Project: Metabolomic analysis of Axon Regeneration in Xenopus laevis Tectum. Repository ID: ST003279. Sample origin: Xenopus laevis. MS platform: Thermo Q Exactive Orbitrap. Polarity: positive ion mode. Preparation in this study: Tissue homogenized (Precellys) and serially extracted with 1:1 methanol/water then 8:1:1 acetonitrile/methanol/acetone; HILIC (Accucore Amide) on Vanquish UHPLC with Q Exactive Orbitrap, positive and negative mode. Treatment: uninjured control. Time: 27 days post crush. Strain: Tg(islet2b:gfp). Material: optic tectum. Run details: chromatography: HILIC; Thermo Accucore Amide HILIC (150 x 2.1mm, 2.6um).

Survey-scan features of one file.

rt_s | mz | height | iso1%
33 | 209.2006 | 2.5e5 | -
33 | 176.1389 | 2.5e5 | -
33 | 789.4289 | 2.5e5 | -
33 | 418.2703 | 2.4e5 | -
33 | 150.1274 | 2.4e5 | -
33 | 169.1695 | 2.4e5 | -
33 | 254.1590 | 2.3e5 | -
33 | 438.3774 | 2.3e5 | -
33 | 169.1330 | 2.3e5 | -
33 | 512.4140 | 2.3e5 | -
33 | 573.2956 | 2.3e5 | -
33 | 129.1020 | 2.2e5 | -
33 | 140.0678 | 2.2e5 | -
33 | 210.1694 | 2.2e5 | -
33 | 526.4292 | 2.2e5 | -
33 | 570.4552 | 2.2e5 | -
33 | 525.2863 | 2.2e5 | -
33 | 259.1143 | 2.1e5 | -
33 | 108.0575 | 2.1e5 | -
33 | 181.1330 | 2.0e5 | -
36 | 106.0863 | 2.6e5 | -
36 | 114.0661 | 1.2e5 | -
36 | 166.1068 | 1.0e5 | -
39 | 113.1073 | 4.2e5 | -
40 | 118.0861 | 1.1e5 | -
40 | 100.1122 | 9.0e4 | 7
44 | 105.0424 | 3.0e5 | -
47 | 113.1073 | 5.9e5 | -
47 | 144.9817 | 2.2e5 | -
47 | 115.1229 | 1.4e5 | -
47 | 146.9799 | 1.1e5 | -
47 | 150.1273 | 8.8e4 | -
49 | 69.0452 | 1.0e5 | -
50 | 104.1071 | 1.3e6 | -
55 | 337.1453 | 1.3e6 | -
55 | 261.1301 | 1.1e6 | -
55 | 240.1799 | 1.1e6 | -
55 | 284.2059 | 1.1e6 | 11
55 | 228.2680 | 1.0e6 | -
55 | 208.1174 | 1.0e6 | -
